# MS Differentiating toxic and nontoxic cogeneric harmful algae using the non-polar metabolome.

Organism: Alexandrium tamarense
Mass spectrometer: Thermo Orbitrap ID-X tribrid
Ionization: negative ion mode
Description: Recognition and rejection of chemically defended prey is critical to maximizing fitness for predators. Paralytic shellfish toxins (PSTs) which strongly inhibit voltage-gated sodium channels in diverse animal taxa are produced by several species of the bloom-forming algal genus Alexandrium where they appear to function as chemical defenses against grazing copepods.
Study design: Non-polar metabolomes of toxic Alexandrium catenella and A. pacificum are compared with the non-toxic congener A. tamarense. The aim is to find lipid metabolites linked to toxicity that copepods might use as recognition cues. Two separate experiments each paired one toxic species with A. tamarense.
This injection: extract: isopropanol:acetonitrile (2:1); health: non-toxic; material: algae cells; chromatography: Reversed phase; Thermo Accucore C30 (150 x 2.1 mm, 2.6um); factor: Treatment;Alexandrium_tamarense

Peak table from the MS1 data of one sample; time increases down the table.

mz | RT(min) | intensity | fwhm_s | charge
451.198 | 0.87 | 1.2e5 | 7 | -
417.192 | 0.87 | 1.2e5 | 10 | -
431.185 | 0.87 | 1.1e5 | 9 | -
181.087 | 0.87 | 1.1e5 | 9 | -
203.799 | 0.87 | 1.1e5 | 6 | -
421.187 | 0.87 | 1.1e5 | 11 | -
467.229 | 0.87 | 1.1e5 | 6 | -
235.098 | 0.87 | 1.1e5 | 7 | -
711.339 | 0.87 | 9.9e4 | 11 | -
793.321 | 0.87 | 9.8e4 | 5 | -
298.138 | 0.87 | 9.7e4 | 11 | -
369.192 | 0.87 | 9.4e4 | 6 | -
265.145 | 0.87 | 9.0e4 | 9 | -
360.153 | 0.87 | 8.9e4 | 6 | -
491.206 | 0.87 | 8.8e4 | 6 | -
521.173 | 0.87 | 8.4e4 | 4 | -
425.218 | 0.87 | 8.3e4 | 8 | -
789.334 | 0.87 | 7.9e4 | 9 | -
163.897 | 0.87 | 7.5e4 | 7 | -
501.227 | 0.87 | 7.3e4 | 6 | -
259.119 | 0.88 | 3.4e5 | 7 | -
661.338 | 0.88 | 3.1e5 | 18 | -
163.840 | 0.88 | 2.9e5 | 8 | -
265.109 | 0.88 | 2.7e5 | 7 | -
293.140 | 0.88 | 2.5e5 | 8 | -
397.187 | 0.88 | 1.9e5 | 8 | -
263.129 | 0.88 | 1.9e5 | 14 | -
383.171 | 0.88 | 1.8e5 | 8 | -
283.119 | 0.88 | 1.7e5 | 6 | -
413.182 | 0.88 | 1.6e5 | 9 | -
273.125 | 0.88 | 1.6e5 | 6 | -
339.145 | 0.88 | 1.6e5 | 8 | -
395.171 | 0.88 | 1.5e5 | 10 | -
775.355 | 0.88 | 1.4e5 | 8 | -
255.124 | 0.88 | 1.4e5 | 8 | -
457.200 | 0.88 | 1.2e5 | 9 | -
275.129 | 0.88 | 1.2e5 | 8 | -
479.229 | 0.88 | 1.2e5 | 8 | -
377.124 | 0.88 | 1.2e5 | 3 | -
755.365 | 0.88 | 1.2e5 | 9 | -
407.208 | 0.88 | 1.1e5 | 7 | -
439.198 | 0.88 | 1.1e5 | 11 | -
200.999 | 0.88 | 1.1e5 | 8 | -
405.156 | 0.88 | 1.0e5 | 5 | -
348.110 | 0.88 | 1.0e5 | 8 | -
271.109 | 0.88 | 1.0e5 | 3 | -
391.108 | 0.88 | 1.0e5 | 6 | -
299.150 | 0.88 | 1.0e5 | 7 | -
437.182 | 0.88 | 9.8e4 | 7 | -
255.114 | 0.88 | 9.8e4 | 3 | -
697.315 | 0.88 | 9.3e4 | 3 | -
271.119 | 0.88 | 9.3e4 | 4 | -
433.187 | 0.88 | 9.2e4 | 8 | -
259.817 | 0.88 | 9.1e4 | 2 | -
455.193 | 0.88 | 9.0e4 | 5 | -
359.144 | 0.88 | 8.7e4 | 3 | -
387.166 | 0.88 | 8.6e4 | 7 | -
1009.705 | 0.88 | 8.2e4 | 4 | -
391.212 | 0.88 | 7.9e4 | 16 | -
239.093 | 0.88 | 7.7e4 | 8 | -
165.837 | 0.89 | 2.9e5 | 8 | -
257.820 | 0.89 | 1.9e5 | 8 | -
357.147 | 0.89 | 1.6e5 | 8 | -
288.937 | 0.89 | 1.6e5 | 11 | -
677.333 | 0.89 | 1.5e5 | 15 | -
450.154 | 0.89 | 1.4e5 | 11 | -
423.203 | 0.89 | 1.3e5 | 6 | -
167.834 | 0.89 | 1.2e5 | 7 | -
437.219 | 0.89 | 1.1e5 | 8 | -
393.192 | 0.89 | 1.1e5 | 7 | -
331.122 | 0.89 | 9.5e4 | 4 | -
771.360 | 0.89 | 8.9e4 | 9 | -
604.334 | 0.89 | 8.7e4 | 6 | -
352.121 | 0.89 | 8.2e4 | 6 | -
787.355 | 0.89 | 7.2e4 | 4 | -
351.129 | 0.90 | 3.3e5 | 8 | -
742.353 | 0.90 | 2.3e5 | 8 | -
723.339 | 0.90 | 2.0e5 | 18 | 1
319.155 | 0.90 | 2.0e5 | 9 | -
267.124 | 0.90 | 1.6e5 | 13 | -
400.169 | 0.90 | 1.5e5 | 7 | -
389.197 | 0.90 | 1.4e5 | 9 | -
467.188 | 0.90 | 1.4e5 | 9 | -
172.830 | 0.90 | 1.3e5 | 36 | -
751.339 | 0.90 | 1.2e5 | 8 | -
323.186 | 0.90 | 1.1e5 | 9 | -
463.148 | 0.90 | 9.3e4 | 6 | -
451.234 | 0.90 | 8.8e4 | 9 | -
541.267 | 0.90 | 8.4e4 | 6 | -
242.177 | 0.91 | 2.9e5 | 6 | -
170.833 | 0.91 | 2.2e5 | 31 | -
415.161 | 0.91 | 2.1e5 | 9 | -
359.150 | 0.91 | 2.0e5 | 7 | -
331.095 | 0.91 | 1.9e5 | 9 | -
223.098 | 0.91 | 1.7e5 | 8 | -
589.286 | 0.91 | 1.6e5 | 13 | -
439.174 | 0.91 | 1.6e5 | 7 | -
173.436 | 0.91 | 1.4e5 | 8 | -
431.171 | 0.91 | 1.3e5 | 9 | -
466.194 | 0.91 | 1.2e5 | 9 | -
387.181 | 0.91 | 1.2e5 | 7 | -
773.376 | 0.91 | 1.1e5 | 9 | -
561.247 | 0.91 | 1.1e5 | 11 | -
162.056 | 0.91 | 9.6e4 | 3 | -
277.112 | 0.91 | 9.0e4 | 5 | -
399.148 | 0.91 | 7.8e4 | 6 | -
436.206 | 0.91 | 7.5e4 | 7 | -
527.139 | 0.91 | 7.2e4 | 4 | -
569.260 | 0.92 | 2.1e5 | 8 | -
733.329 | 0.92 | 1.9e5 | 9 | 1
367.176 | 0.92 | 1.8e5 | 9 | -
701.174 | 0.92 | 1.4e5 | 17 | -
383.153 | 0.92 | 1.1e5 | 11 | -
262.057 | 0.92 | 1.1e5 | 13 | -
529.139 | 0.92 | 1.1e5 | 3 | -
407.163 | 0.92 | 7.1e4 | 8 | -
269.122 | 0.93 | 2.6e5 | 7 | -
735.345 | 0.93 | 2.4e5 | 8 | -
307.122 | 0.93 | 1.4e5 | 4 | -
755.329 | 0.93 | 1.3e5 | 19 | -
227.129 | 0.93 | 1.1e5 | 6 | -
755.401 | 0.93 | 7.2e4 | 11 | -
321.171 | 0.94 | 1.5e5 | 15 | -
1116.709 | 0.94 | 1.2e5 | 3 | -
156.981 | 0.94 | 9.3e4 | 21 | -
513.144 | 0.94 | 8.5e4 | 4 | -
475.219 | 0.94 | 2.2e5 | 7 | 1
638.354 | 0.94 | 1.6e5 | 18 | -
287.096 | 0.94 | 7.0e4 | 6 | -
301.120 | 0.95 | 1.6e5 | 8 | -
371.186 | 0.95 | 9.9e4 | 11 | -
525.272 | 0.95 | 9.4e4 | 8 | -
387.185 | 0.95 | 8.0e4 | 7 | -
221.082 | 0.96 | 3.7e5 | 6 | -
327.145 | 0.96 | 3.0e5 | 13 | -
510.110 | 0.96 | 2.7e5 | 7 | -
587.271 | 0.96 | 2.4e5 | 11 | -
464.119 | 0.96 | 2.3e5 | 6 | -
159.975 | 0.96 | 1.8e5 | 43 | -
501.196 | 0.96 | 1.8e5 | 11 | 1
419.208 | 0.96 | 1.4e5 | 17 | -
381.192 | 0.96 | 1.2e5 | 14 | -
469.190 | 0.96 | 9.4e4 | 7 | -
659.322 | 0.96 | 8.8e4 | 11 | 1
1265.983 | 0.96 | 8.3e4 | 6 | -
807.490 | 0.96 | 7.7e4 | 3 | -
423.185 | 0.96 | 7.4e4 | 8 | -
563.262 | 0.96 | 7.2e4 | 9 | -
183.103 | 0.96 | 7.2e4 | 6 | -
172.832 | 0.96 | 7.1e4 | 13 | -
573.291 | 0.97 | 3.8e5 | 9 | 1
707.344 | 0.97 | 2.7e5 | 19 | 1
705.328 | 0.97 | 9.3e4 | 11 | -
383.207 | 0.97 | 9.1e4 | 7 | -
495.261 | 0.97 | 7.9e4 | 15 | -
283.111 | 0.97 | 7.7e4 | 4 | -
360.130 | 0.97 | 7.6e4 | 7 | -
740.373 | 0.97 | 7.5e4 | 12 | -
339.163 | 0.97 | 7.0e4 | 7 | -
249.153 | 0.98 | 2.6e5 | 6 | -
361.123 | 0.98 | 1.1e5 | 10 | -
1093.763 | 0.98 | 1.0e5 | 7 | 1
307.192 | 0.98 | 9.4e4 | 6 | -
543.207 | 0.98 | 8.8e4 | 7 | -
281.130 | 0.98 | 7.4e4 | 8 | -
632.365 | 0.99 | 3.3e5 | 5 | -
572.344 | 0.99 | 2.7e5 | 8 | 1
640.331 | 0.99 | 2.6e5 | 4 | 1
1127.724 | 0.99 | 2.2e5 | 4 | 1
526.340 | 0.99 | 1.7e5 | 7 | 1
305.176 | 0.99 | 1.2e5 | 11 | -
433.208 | 0.99 | 1.1e5 | 7 | -
719.406 | 0.99 | 9.9e4 | 4 | -
445.156 | 0.99 | 9.9e4 | 7 | -
1081.718 | 0.99 | 9.0e4 | 4 | 1
409.223 | 0.99 | 8.1e4 | 13 | -
235.134 | 1.00 | 1.6e5 | 10 | -
729.435 | 1.00 | 1.4e5 | 6 | -
1101.708 | 1.00 | 9.4e4 | 4 | 1
717.169 | 1.00 | 8.6e4 | 8 | -
569.161 | 1.00 | 7.9e4 | 4 | -
253.145 | 1.00 | 7.9e4 | 8 | -
194.989 | 1.00 | 7.5e4 | 22 | -
683.429 | 1.01 | 3.3e5 | 9 | 1
259.002 | 1.01 | 1.1e5 | 17 | -
315.137 | 1.01 | 9.0e4 | 8 | -
589.334 | 1.01 | 7.3e4 | 4 | -
359.126 | 1.02 | 2.8e5 | 8 | -
437.143 | 1.02 | 2.5e5 | 7 | 1
309.171 | 1.02 | 1.7e5 | 12 | -
418.974 | 1.02 | 1.2e5 | 6 | -
285.117 | 1.02 | 1.2e5 | 4 | -
633.368 | 1.02 | 1.1e5 | 11 | -
415.176 | 1.02 | 7.7e4 | 14 | -
311.187 | 1.02 | 7.1e4 | 11 | -
297.125 | 1.03 | 2.8e5 | 8 | 1
462.964 | 1.03 | 2.5e5 | 5 | -
1079.747 | 1.03 | 9.2e4 | 11 | -
347.153 | 1.03 | 8.1e4 | 5 | -
193.087 | 1.03 | 7.7e4 | 12 | -
622.359 | 1.04 | 3.2e5 | 14 | 1
182.987 | 1.04 | 1.7e5 | 7 | -
739.370 | 1.04 | 1.2e5 | 17 | -
375.217 | 1.05 | 1.3e5 | 14 | -
341.152 | 1.05 | 9.2e4 | 12 | -
1009.705 | 1.05 | 8.8e4 | 6 | 1
375.145 | 1.05 | 7.4e4 | 11 | -
702.177 | 1.05 | 7.1e4 | 10 | -
173.926 | 1.06 | 1.2e5 | 32 | -
437.201 | 1.06 | 1.1e5 | 7 | 1
257.155 | 1.06 | 9.6e4 | 7 | -
639.358 | 1.06 | 8.9e4 | 13 | -
1080.750 | 1.06 | 8.9e4 | 7 | -
374.245 | 1.06 | 8.5e4 | 7 | -
295.137 | 1.06 | 7.9e4 | 11 | -
301.145 | 1.06 | 7.5e4 | 8 | -
1067.702 | 1.07 | 3.5e5 | 10 | 1
255.823 | 1.07 | 1.8e5 | 7 | -
294.179 | 1.07 | 1.5e5 | 7 | -
1103.679 | 1.07 | 9.2e4 | 9 | 1
488.239 | 1.07 | 8.2e4 | 8 | -
534.229 | 1.08 | 2.8e5 | 8 | 1
174.956 | 1.08 | 2.8e5 | 39 | -
987.524 | 1.08 | 2.0e5 | 4 | 1
420.251 | 1.08 | 1.7e5 | 8 | -
309.207 | 1.09 | 1.5e5 | 10 | -
387.286 | 1.09 | 1.4e5 | 6 | -
407.169 | 1.09 | 1.4e5 | 8 | 1
283.138 | 1.09 | 1.0e5 | 13 | -
291.161 | 1.09 | 8.8e4 | 18 | -
605.138 | 1.09 | 8.3e4 | 11 | -
351.181 | 1.10 | 3.0e5 | 10 | -
709.359 | 1.11 | 3.5e5 | 12 | -
493.318 | 1.11 | 9.4e4 | 8 | -
419.169 | 1.11 | 7.8e4 | 7 | -
423.152 | 1.12 | 1.0e5 | 8 | -
699.158 | 1.13 | 2.3e5 | 15 | -
236.106 | 1.13 | 1.0e5 | 7 | -
468.971 | 1.13 | 7.7e4 | 4 | -
239.129 | 1.13 | 7.4e4 | 9 | -
273.017 | 1.14 | 8.1e4 | 26 | -
807.490 | 1.14 | 7.7e4 | 7 | -
529.258 | 1.15 | 2.0e5 | 7 | 1
512.961 | 1.15 | 2.0e5 | 6 | -
303.160 | 1.15 | 1.2e5 | 26 | -
267.114 | 1.15 | 1.0e5 | 7 | -
309.153 | 1.16 | 1.7e5 | 14 | 1
1081.718 | 1.16 | 8.9e4 | 11 | 1
545.163 | 1.16 | 7.6e4 | 8 | -
607.135 | 1.16 | 7.6e4 | 9 | -
1127.724 | 1.17 | 2.6e5 | 10 | 1
708.308 | 1.17 | 1.1e5 | 6 | -
719.340 | 1.18 | 3.8e5 | 6 | -
421.155 | 1.18 | 3.6e5 | 9 | 1
201.802 | 1.18 | 2.9e5 | 2 | -
162.839 | 1.18 | 2.9e5 | 2 | -
160.842 | 1.18 | 2.7e5 | 2 | -
242.083 | 1.18 | 2.1e5 | 8 | 1
671.328 | 1.18 | 1.4e5 | 6 | -
546.021 | 1.18 | 1.2e5 | 6 | -
441.192 | 1.18 | 1.2e5 | 11 | -
164.836 | 1.18 | 1.1e5 | 3 | -
574.038 | 1.18 | 1.1e5 | 4 | -
709.302 | 1.18 | 9.5e4 | 8 | -
576.035 | 1.18 | 8.7e4 | 7 | -
661.396 | 1.18 | 7.7e4 | 6 | -
448.175 | 1.18 | 7.8e4 | 8 | -
435.239 | 1.19 | 8.8e4 | 9 | -
785.321 | 1.21 | 1.5e5 | 9 | 1
249.150 | 1.21 | 1.2e5 | 7 | -
707.305 | 1.22 | 2.1e5 | 9 | -
305.176 | 1.22 | 1.1e5 | 9 | -
313.239 | 1.22 | 9.1e4 | 12 | -
289.181 | 1.22 | 8.6e4 | 11 | -
590.250 | 1.23 | 1.1e5 | 7 | 1
403.213 | 1.23 | 1.1e5 | 13 | 1
311.223 | 1.23 | 9.1e4 | 13 | -
399.158 | 1.23 | 8.0e4 | 9 | -
969.489 | 1.23 | 7.6e4 | 4 | 1
421.223 | 1.23 | 7.4e4 | 23 | -
831.312 | 1.23 | 7.2e4 | 8 | -
671.328 | 1.24 | 1.4e5 | 4 | -
1391.686 | 1.24 | 1.2e5 | 4 | 1
263.166 | 1.24 | 9.8e4 | 9 | -
360.275 | 1.24 | 9.7e4 | 8 | -
339.217 | 1.24 | 8.5e4 | 10 | -
723.375 | 1.25 | 3.9e5 | 12 | 1
710.324 | 1.25 | 2.1e5 | 9 | -
552.319 | 1.25 | 1.5e5 | 10 | 1
837.352 | 1.25 | 1.3e5 | 9 | -
477.175 | 1.25 | 1.2e5 | 7 | 1
700.161 | 1.25 | 1.1e5 | 15 | -
345.183 | 1.25 | 7.8e4 | 9 | -
325.202 | 1.25 | 7.4e4 | 7 | -
357.207 | 1.26 | 1.5e5 | 16 | -
736.340 | 1.26 | 1.5e5 | 4 | -
787.325 | 1.26 | 1.2e5 | 9 | -
711.318 | 1.27 | 2.1e5 | 8 | -
674.347 | 1.28 | 1.9e5 | 7 | -
299.159 | 1.28 | 7.2e4 | 8 | -
359.222 | 1.29 | 1.5e5 | 16 | -
799.376 | 1.30 | 8.9e4 | 7 | -
833.328 | 1.31 | 2.3e5 | 9 | 1
939.500 | 1.31 | 2.1e5 | 4 | 1
788.328 | 1.31 | 8.8e4 | 6 | -
1068.706 | 1.31 | 1.6e5 | 6 | -
712.321 | 1.31 | 7.3e4 | 9 | -
971.505 | 1.32 | 2.7e5 | 8 | 1
849.308 | 1.32 | 1.2e5 | 8 | -
1347.696 | 1.32 | 9.7e4 | 7 | 1
293.140 | 1.32 | 7.1e4 | 10 | -
1393.701 | 1.33 | 2.4e5 | 8 | 1
1057.469 | 1.33 | 7.7e4 | 27 | 1
855.312 | 1.33 | 7.6e4 | 10 | 1
775.431 | 1.34 | 2.2e5 | 4 | 1
554.333 | 1.34 | 2.0e5 | 9 | -
551.153 | 1.34 | 8.0e4 | 6 | -
492.319 | 1.35 | 1.3e5 | 6 | -
365.197 | 1.35 | 1.2e5 | 9 | -
367.191 | 1.35 | 9.2e4 | 5 | -
893.400 | 1.35 | 9.0e4 | 14 | -
1038.500 | 1.35 | 7.4e4 | 12 | -
1183.629 | 1.35 | 7.3e4 | 2 | -
1053.492 | 1.35 | 7.2e4 | 24 | -
907.433 | 1.35 | 7.2e4 | 18 | -
1229.633 | 1.36 | 2.6e5 | 4 | 1
895.416 | 1.36 | 9.8e4 | 19 | -
1055.507 | 1.36 | 8.6e4 | 8 | 1
667.168 | 1.36 | 7.2e4 | 6 | -
1013.455 | 1.37 | 9.5e4 | 5 | 1
311.202 | 1.37 | 7.8e4 | 7 | -
373.202 | 1.38 | 2.6e5 | 11 | 1
543.283 | 1.38 | 1.5e5 | 7 | -
652.297 | 1.38 | 1.1e5 | 8 | -
477.164 | 1.38 | 9.5e4 | 11 | -
1067.571 | 1.38 | 8.6e4 | 6 | -
535.273 | 1.38 | 8.3e4 | 7 | -
273.187 | 1.39 | 9.4e4 | 7 | -
1055.536 | 1.39 | 8.9e4 | 7 | 1
899.477 | 1.39 | 8.6e4 | 5 | -
841.386 | 1.39 | 8.1e4 | 6 | 1
536.345 | 1.40 | 2.1e5 | 8 | 1
493.227 | 1.40 | 1.7e5 | 5 | -
573.274 | 1.40 | 1.6e5 | 8 | -
829.387 | 1.40 | 1.6e5 | 7 | 1
627.211 | 1.40 | 8.4e4 | 7 | -
893.455 | 1.40 | 8.2e4 | 44 | -
833.402 | 1.41 | 2.8e5 | 8 | 1
463.271 | 1.41 | 1.6e5 | 13 | -
475.167 | 1.41 | 1.3e5 | 7 | -
173.435 | 1.41 | 1.3e5 | 13 | -
355.191 | 1.41 | 1.0e5 | 17 | -
817.386 | 1.42 | 1.5e5 | 8 | 1
1081.718 | 1.42 | 1.2e5 | 6 | 1
317.116 | 1.42 | 1.1e5 | 7 | -
589.143 | 1.42 | 1.0e5 | 10 | 1
1127.724 | 1.43 | 2.7e5 | 6 | 1
279.164 | 1.43 | 1.8e5 | 11 | -
1016.617 | 1.43 | 1.5e5 | 8 | 1
667.264 | 1.43 | 1.3e5 | 8 | -
558.289 | 1.43 | 2.7e5 | 8 | -
623.256 | 1.43 | 1.2e5 | 9 | -
610.286 | 1.43 | 9.8e4 | 8 | -
685.239 | 1.43 | 7.9e4 | 7 | -
835.467 | 1.44 | 1.9e5 | 8 | 1
819.457 | 1.44 | 1.9e5 | 6 | 1
1019.559 | 1.44 | 1.5e5 | 4 | 1
645.343 | 1.45 | 1.7e5 | 9 | 1
670.117 | 1.45 | 9.8e4 | 4 | -
967.454 | 1.45 | 7.4e4 | 16 | -
291.197 | 1.46 | 2.4e5 | 8 | 1
439.190 | 1.46 | 2.0e5 | 9 | 1
479.266 | 1.46 | 1.3e5 | 11 | -
1037.497 | 1.46 | 1.1e5 | 18 | -
705.360 | 1.46 | 1.1e5 | 9 | 1
477.323 | 1.46 | 1.0e5 | 8 | -
683.163 | 1.46 | 8.4e4 | 4 | -
1067.580 | 1.47 | 2.8e5 | 3 | 1
323.168 | 1.47 | 1.3e5 | 14 | -
365.269 | 1.47 | 9.8e4 | 4 | -
560.304 | 1.48 | 1.8e5 | 8 | -
857.418 | 1.48 | 1.6e5 | 6 | 1
637.322 | 1.48 | 1.5e5 | 4 | 1
553.168 | 1.48 | 1.3e5 | 8 | -
635.214 | 1.48 | 1.1e5 | 9 | -
891.439 | 1.48 | 1.1e5 | 22 | -
1070.599 | 1.48 | 1.0e5 | 8 | -
747.281 | 1.49 | 9.6e4 | 11 | -
415.318 | 1.49 | 9.4e4 | 6 | -
638.254 | 1.49 | 7.2e4 | 6 | -
612.953 | 1.50 | 3.8e5 | 6 | -
197.808 | 1.50 | 3.4e5 | 3 | -
195.811 | 1.50 | 3.2e5 | 3 | -
671.349 | 1.50 | 2.4e5 | 8 | -
821.473 | 1.50 | 1.4e5 | 6 | 1
508.314 | 1.50 | 7.6e4 | 7 | -
592.264 | 1.50 | 7.3e4 | 8 | -
379.156 | 1.51 | 1.1e5 | 8 | -
395.259 | 1.51 | 8.6e4 | 5 | -
580.349 | 1.52 | 2.9e5 | 9 | 1
